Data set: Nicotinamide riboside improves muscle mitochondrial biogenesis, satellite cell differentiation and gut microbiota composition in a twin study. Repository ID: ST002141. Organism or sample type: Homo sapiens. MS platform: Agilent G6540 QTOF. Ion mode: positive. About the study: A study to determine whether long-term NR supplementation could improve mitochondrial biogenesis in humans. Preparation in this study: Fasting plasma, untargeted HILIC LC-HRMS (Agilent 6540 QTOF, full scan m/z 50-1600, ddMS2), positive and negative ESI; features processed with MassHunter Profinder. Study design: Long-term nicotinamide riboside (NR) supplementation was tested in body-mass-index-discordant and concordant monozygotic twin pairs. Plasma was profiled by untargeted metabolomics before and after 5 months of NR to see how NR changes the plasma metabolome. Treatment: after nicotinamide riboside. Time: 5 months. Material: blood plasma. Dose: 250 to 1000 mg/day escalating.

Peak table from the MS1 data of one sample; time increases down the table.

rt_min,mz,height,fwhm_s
11.73,283.280,4.0e2,12
11.74,157.134,6.7e2,15
11.74,123.055,6.0e2,9
11.75,378.328,8.2e2,9
11.75,313.329,5.4e2,24
11.75,147.055,5.1e2,4
11.75,256.225,4.8e2,9
11.76,242.221,1.0e3,11
11.76,62.929,8.5e2,8
11.76,396.354,7.2e2,4
11.76,133.076,6.1e2,5
11.76,228.229,5.2e2,5
11.76,253.098,4.0e2,8
11.77,383.397,5.8e2,11
11.77,138.054,3.7e2,6
11.78,257.223,9.6e2,8
11.78,322.284,8.4e2,12
11.78,178.159,6.7e2,24
11.78,289.293,6.1e2,25
11.78,311.187,4.3e2,13
11.78,520.342,4.2e2,10
11.78,223.179,4.1e2,4
11.79,114.064,4.9e2,6
11.80,243.134,9.1e2,13
11.80,422.349,8.2e2,11
11.80,169.133,6.6e2,6
11.80,216.197,6.1e2,42
11.80,234.098,5.9e2,10
11.80,110.060,5.5e2,12
11.80,372.348,5.0e2,20
11.81,199.129,1.4e3,16
11.81,109.076,1.2e3,15
11.82,209.162,7.1e2,13
11.82,195.184,6.7e2,6
11.82,172.132,4.5e2,10
11.83,107.070,6.6e2,4
11.83,352.321,5.3e2,6
11.84,237.233,9.3e2,6
11.84,279.160,6.4e2,29
11.84,746.560,4.1e2,13
11.85,227.174,1.8e3,9
11.85,309.298,8.6e2,52
11.85,429.338,7.0e2,12
11.85,306.277,5.1e2,10
11.85,252.124,5.0e2,13
11.85,308.267,4.5e2,6
11.85,125.070,4.2e2,12
11.85,173.129,4.1e2,9
11.85,396.331,4.0e2,3
11.87,74.096,5.9e2,13
11.87,312.159,4.7e2,12
11.88,251.183,6.4e2,6
11.88,226.122,6.3e2,9
11.88,223.217,5.7e2,29
11.88,369.350,4.8e2,9
11.88,676.678,4.0e2,23
11.88,223.989,3.8e2,15
11.89,72.044,7.9e2,6
11.89,300.203,7.0e2,7
11.89,227.211,4.4e2,3
11.90,111.055,5.7e2,13
11.90,245.195,5.3e2,15
11.90,318.024,4.4e2,4
11.91,139.050,1.1e3,6
11.91,126.109,5.3e2,18
11.91,131.081,4.5e2,20
11.92,251.157,6.0e2,10
11.92,352.319,4.3e2,6
11.92,572.439,4.0e2,7
11.93,138.103,4.6e2,15
11.93,367.374,4.3e2,12
11.94,541.449,8.0e2,20
11.94,209.163,6.0e2,6
11.94,228.231,5.7e2,7
11.94,176.145,4.8e2,5
11.95,262.253,9.5e2,14
11.95,381.340,8.3e2,13
11.95,256.227,6.6e2,7
11.95,440.383,6.5e2,28
11.95,171.149,5.6e2,7
11.95,172.097,5.2e2,18
11.95,255.207,4.4e2,27
11.96,199.130,1.1e3,7
11.96,645.500,4.3e2,25
11.96,344.225,4.0e2,4
11.97,224.130,8.8e2,11
11.97,153.104,4.0e2,14
11.98,732.550,4.4e2,12
11.98,408.329,4.1e2,10
11.99,145.985,1.4e3,12
11.99,211.175,4.6e2,7
11.99,209.201,4.2e2,6
12.00,182.135,6.2e2,9
12.00,484.391,6.0e2,6
12.00,359.095,4.5e2,24
12.00,121.087,3.9e2,8
12.01,347.318,6.2e2,4
12.01,123.055,5.5e2,9
12.01,572.456,5.4e2,17
12.01,280.238,5.3e2,20
12.01,746.565,5.1e2,7
12.02,279.160,5.8e2,4
12.02,262.254,5.2e2,4
12.02,356.078,4.9e2,29
12.02,144.138,4.4e2,13
12.02,508.545,4.0e2,19
12.03,378.327,9.7e2,13
12.03,206.189,7.2e2,6
12.03,216.194,7.0e2,5
12.03,172.133,4.8e2,16
12.04,334.308,8.4e2,13
12.04,208.131,4.5e2,6
12.04,74.096,4.2e2,18
12.05,341.357,4.6e2,9
12.05,440.357,4.2e2,7
12.06,214.180,9.6e2,10
12.06,114.065,7.6e2,5
12.06,89.060,6.5e2,3
12.06,209.165,6.3e2,7
12.06,272.225,5.5e2,4
12.06,528.421,5.3e2,7
12.07,199.131,1.1e3,8
12.07,341.131,4.7e2,7
12.07,124.039,4.1e2,12
12.07,313.331,3.9e2,13
12.08,366.322,5.4e2,5
12.08,197.128,5.2e2,5
12.08,542.427,4.2e2,20
12.08,611.495,4.0e2,12
12.09,496.340,6.2e2,24
12.09,498.400,5.2e2,38
12.09,364.143,5.2e2,6
12.09,244.264,4.8e2,37
12.09,170.153,4.8e2,3
12.09,228.229,4.2e2,7
12.09,226.125,4.0e2,2
12.10,242.223,7.8e2,6
12.10,262.252,7.8e2,11
12.10,150.076,6.2e2,4
12.10,153.138,5.8e2,7
12.10,289.291,5.4e2,5
12.10,125.071,4.1e2,7
12.10,183.145,3.7e2,4
12.10,198.184,3.7e2,14
12.11,702.535,8.1e2,65
12.11,200.165,6.7e2,12
12.11,211.170,6.6e2,11
12.11,251.184,6.4e2,12
12.11,182.985,5.7e2,9
12.11,210.162,5.5e2,6
12.11,268.138,4.6e2,3
12.12,365.348,7.1e2,9
12.12,116.071,4.7e2,9
12.13,227.174,1.6e3,6
12.13,372.347,6.0e2,17
12.13,566.570,5.1e2,21
12.13,110.060,3.8e2,6
12.14,243.208,9.1e2,18
12.14,437.375,4.1e2,10
12.15,142.122,6.1e2,6
12.15,156.114,5.3e2,7
12.15,344.228,5.2e2,11
12.15,169.085,4.4e2,6
12.16,300.202,5.6e2,11
12.17,290.284,6.0e2,13
12.17,440.374,5.4e2,4
12.17,206.193,5.1e2,6
12.17,184.144,4.7e2,8
12.17,123.055,4.3e2,5
12.17,126.110,4.0e2,4
12.17,200.200,3.7e2,7
12.18,406.200,4.7e2,7
12.18,167.117,4.5e2,6
12.18,328.212,4.5e2,7
12.18,170.123,4.0e2,7
12.19,484.383,7.0e2,6
12.19,369.346,5.8e2,9
12.19,208.135,5.6e2,5
12.19,112.039,4.5e2,21
12.19,318.025,4.1e2,5
12.19,283.282,3.9e2,11
12.20,128.108,6.7e2,15
12.20,224.128,6.7e2,16
12.20,319.283,4.9e2,17
12.20,227.212,4.2e2,4
12.21,227.171,1.8e3,4
12.21,211.145,6.7e2,9
12.21,107.070,4.6e2,25
12.21,256.172,4.4e2,10
12.21,153.101,4.3e2,4
12.21,268.229,3.9e2,8
12.21,209.161,3.9e2,9
12.21,235.134,3.8e2,4
12.22,242.219,8.3e2,4
12.22,155.117,6.7e2,7
12.22,218.077,6.4e2,7
12.22,225.122,6.1e2,7
12.22,167.118,5.9e2,13
12.22,453.347,4.5e2,21
12.22,142.096,4.3e2,7
12.22,340.255,4.0e2,7
12.22,238.189,4.0e2,5
12.22,252.206,3.9e2,5
12.22,572.457,3.8e2,7
12.23,279.160,7.8e2,6
12.23,277.199,6.7e2,31
12.23,235.130,5.7e2,9
12.24,156.137,5.1e2,12
12.25,454.375,6.4e2,13
12.25,251.187,5.1e2,5
12.25,202.179,3.9e2,13
12.26,312.159,7.1e2,23
12.26,226.122,5.8e2,11
12.26,484.402,4.9e2,6
12.26,210.160,4.2e2,8
12.26,288.253,3.8e2,10
12.27,209.165,6.1e2,6
12.27,176.143,5.4e2,15
12.27,283.176,4.4e2,3
12.27,334.135,3.9e2,5
12.27,297.242,3.7e2,9
12.28,319.289,4.7e2,5
12.28,349.293,4.3e2,22
12.28,305.271,4.1e2,4
12.29,615.486,8.1e2,27
12.29,679.512,6.5e2,8
12.29,466.372,3.8e2,16
12.30,224.131,7.0e2,7
12.30,213.145,5.9e2,6
12.30,240.193,4.5e2,6
12.30,116.071,4.4e2,6
12.31,659.516,7.0e2,14
12.31,138.102,5.4e2,7
12.31,364.144,4.2e2,10
12.32,337.326,8.1e2,9
12.32,318.026,4.9e2,7
12.32,147.055,4.6e2,4
12.32,149.071,4.3e2,6
12.32,169.129,4.2e2,18
12.32,272.235,4.1e2,7
12.32,672.520,3.9e2,7
12.33,280.236,5.4e2,6
12.33,209.201,5.0e2,7
12.33,542.426,4.6e2,11
12.33,392.293,4.5e2,5
12.33,407.332,4.4e2,6
12.33,256.175,4.1e2,5
12.33,238.190,4.0e2,5
12.34,322.285,9.6e2,20
12.34,334.305,6.0e2,7
12.34,251.155,5.9e2,16
12.34,572.450,4.0e2,5
12.35,300.204,5.3e2,6
12.36,230.172,5.1e2,5
12.37,369.351,4.3e2,6
12.38,112.039,3.9e2,6
12.38,225.122,3.8e2,6
12.39,226.181,1.8e3,20
12.39,453.343,6.9e2,5
12.39,255.207,5.5e2,6
12.39,349.295,4.6e2,4
12.39,127.086,3.8e2,6
12.40,378.326,9.3e2,9
12.40,340.261,5.5e2,2
12.40,379.323,3.8e2,8
12.42,372.347,5.4e2,15
12.42,211.144,4.4e2,10
12.43,294.250,4.5e2,2
12.44,440.373,5.7e2,2
12.46,340.282,3.8e2,4
